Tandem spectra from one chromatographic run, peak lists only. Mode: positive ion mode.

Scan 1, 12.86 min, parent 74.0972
strong (>30%): 74.097
medium (5-30%): 56.050
weak (<5%): 57.034 58.030

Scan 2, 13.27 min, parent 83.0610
strong (>30%): 83.061
medium (5-30%): 55.055 56.050

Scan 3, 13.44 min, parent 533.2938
strong (>30%): 533.300
medium (5-30%): 71.050 73.029 89.060 95.086 105.071 107.050 133.102 143.107 235.782 434.509 437.393
weak (<5%): 107.899

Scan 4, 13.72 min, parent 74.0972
strong (>30%): 74.097
medium (5-30%): 56.050
weak (<5%): 57.034 57.046 57.054 58.030

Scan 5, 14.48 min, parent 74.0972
strong (>30%): 74.097
medium (5-30%): 56.050
weak (<5%): 57.034 57.054 58.030

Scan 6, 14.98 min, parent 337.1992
strong (>30%): 337.200
medium (5-30%): 81.071 95.086 97.065 107.086 119.086 291.113
weak (<5%): 67.055 69.071 79.055 99.081 102.056 107.049 125.096 149.024 255.093 273.103 303.685 320.222

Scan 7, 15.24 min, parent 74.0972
strong (>30%): 74.097
medium (5-30%): 56.050
weak (<5%): 57.034 57.054 58.030

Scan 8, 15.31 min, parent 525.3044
strong (>30%): 525.305
weak (<5%): 84.082 106.140 186.053 200.947 214.919 270.109 345.242 371.801 380.224 389.769 397.990 486.285

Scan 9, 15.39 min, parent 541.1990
strong (>30%): 301.120 541.198
medium (5-30%): 302.123
weak (<5%): 171.057 283.109

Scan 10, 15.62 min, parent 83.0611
strong (>30%): 83.061
medium (5-30%): 55.055 56.050
weak (<5%): 76.017

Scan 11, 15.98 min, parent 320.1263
strong (>30%): 320.126
weak (<5%): 67.055 69.035 69.071 81.034 81.071 85.065 93.070 95.086 97.065 99.045 118.038 122.060 149.841 177.055 231.132 285.150 299.121 302.177 303.159

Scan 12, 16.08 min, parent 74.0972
strong (>30%): 74.097
medium (5-30%): 56.050
weak (<5%): 57.034 57.046 57.054 58.030

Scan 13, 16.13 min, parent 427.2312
strong (>30%): 427.228
medium (5-30%): 67.055 81.034 93.070 118.086 131.049 186.832 220.033 314.821
weak (<5%): 177.984

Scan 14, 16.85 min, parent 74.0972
strong (>30%): 74.097
medium (5-30%): 56.050
weak (<5%): 57.034 57.046 57.054 58.030

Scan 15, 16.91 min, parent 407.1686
strong (>30%): 407.168
weak (<5%): 71.050 95.086 97.065 111.031 113.060 153.824 166.087 320.099

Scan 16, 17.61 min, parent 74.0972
strong (>30%): 74.097
medium (5-30%): 56.050
weak (<5%): 57.034 57.046 58.030

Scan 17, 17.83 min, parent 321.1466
strong (>30%): 321.146
weak (<5%): 66.086 67.055 83.086 91.053 93.070 95.086 121.102 191.991 260.079 303.158 312.802

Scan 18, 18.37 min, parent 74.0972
strong (>30%): 74.097
medium (5-30%): 56.050
weak (<5%): 57.034 57.046 58.030

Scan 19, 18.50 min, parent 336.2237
strong (>30%): 336.222
medium (5-30%): 80.949 81.071 90.057 93.071 107.050 107.086 144.081 231.150 276.234 318.210 319.155 326.915
weak (<5%): 91.055 119.086 122.161 145.102 163.112 286.814

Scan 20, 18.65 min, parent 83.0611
strong (>30%): 83.061
medium (5-30%): 55.055 56.050

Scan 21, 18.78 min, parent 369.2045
strong (>30%): 369.203
medium (5-30%): 67.055 79.055 81.071 90.056 95.086 102.055 119.086 120.066 128.071 130.051 271.983 277.218 289.181 307.190 325.201 329.259
weak (<5%): 62.983 64.022 121.102

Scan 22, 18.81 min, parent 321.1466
strong (>30%): 321.146
medium (5-30%): 107.086 281.077
weak (<5%): 62.983 67.049 67.055 69.034 82.945 248.166

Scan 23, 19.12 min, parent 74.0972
strong (>30%): 74.097
medium (5-30%): 56.050
weak (<5%): 57.034 57.046 58.030

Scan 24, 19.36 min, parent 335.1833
strong (>30%): 335.183 335.220

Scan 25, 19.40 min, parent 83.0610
strong (>30%): 83.061
medium (5-30%): 55.055 56.050
weak (<5%): 51.045

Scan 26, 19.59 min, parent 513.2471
strong (>30%): 513.248
weak (<5%): 141.094 205.015 438.813

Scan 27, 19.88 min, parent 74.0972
strong (>30%): 74.097
medium (5-30%): 56.050
weak (<5%): 57.034 57.046 57.054 58.030

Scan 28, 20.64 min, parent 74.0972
strong (>30%): 74.097
medium (5-30%): 56.050
weak (<5%): 57.034 57.054 58.030

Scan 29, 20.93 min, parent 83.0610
strong (>30%): 83.061
medium (5-30%): 55.055 56.050

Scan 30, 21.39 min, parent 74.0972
strong (>30%): 74.097
medium (5-30%): 56.050
weak (<5%): 57.034 57.045 58.030

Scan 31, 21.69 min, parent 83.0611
strong (>30%): 83.061
medium (5-30%): 55.055 56.050

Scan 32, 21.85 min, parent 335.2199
strong (>30%): 335.220
medium (5-30%): 335.163

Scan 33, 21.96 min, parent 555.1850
strong (>30%): 555.186
weak (<5%): 70.897 86.055 89.061 133.086 159.987 171.111 200.219 258.228

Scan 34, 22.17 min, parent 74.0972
strong (>30%): 74.097
medium (5-30%): 56.050
weak (<5%): 57.034 57.046 58.030

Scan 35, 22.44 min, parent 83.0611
strong (>30%): 83.061
medium (5-30%): 55.055 56.050
weak (<5%): 60.318

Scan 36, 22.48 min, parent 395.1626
strong (>30%): 89.060 395.164
medium (5-30%): 69.070 71.086 80.949 95.086 109.102 122.019 133.086 195.123 196.126 303.249 355.153

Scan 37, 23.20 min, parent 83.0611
strong (>30%): 83.061
medium (5-30%): 53.099 56.050 80.369

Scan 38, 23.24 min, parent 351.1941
strong (>30%): 351.196
medium (5-30%): 57.071 59.050 81.071 89.060 90.977 128.985 129.956 132.141 203.991 221.126 276.803 288.159 296.934 311.199 335.283

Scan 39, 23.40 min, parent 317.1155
strong (>30%): 317.113
medium (5-30%): 69.070 77.918 81.070 121.065 176.894

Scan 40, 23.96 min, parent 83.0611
strong (>30%): 83.061
medium (5-30%): 54.985 56.050

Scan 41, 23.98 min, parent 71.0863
strong (>30%): 53.003 55.055 57.058
medium (5-30%): 56.014

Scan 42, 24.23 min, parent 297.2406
strong (>30%): 297.242
medium (5-30%): 131.050
weak (<5%): 67.055 69.071 73.029 73.066 81.034 81.071 95.086 121.102 126.055 235.215 256.261 279.233

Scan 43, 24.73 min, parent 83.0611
strong (>30%): 83.061
medium (5-30%): 54.156 56.050 60.356 61.679 69.237

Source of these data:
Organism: Cyrtopodium glutiniferum
Instrument: Q Exactive Plus
Preparation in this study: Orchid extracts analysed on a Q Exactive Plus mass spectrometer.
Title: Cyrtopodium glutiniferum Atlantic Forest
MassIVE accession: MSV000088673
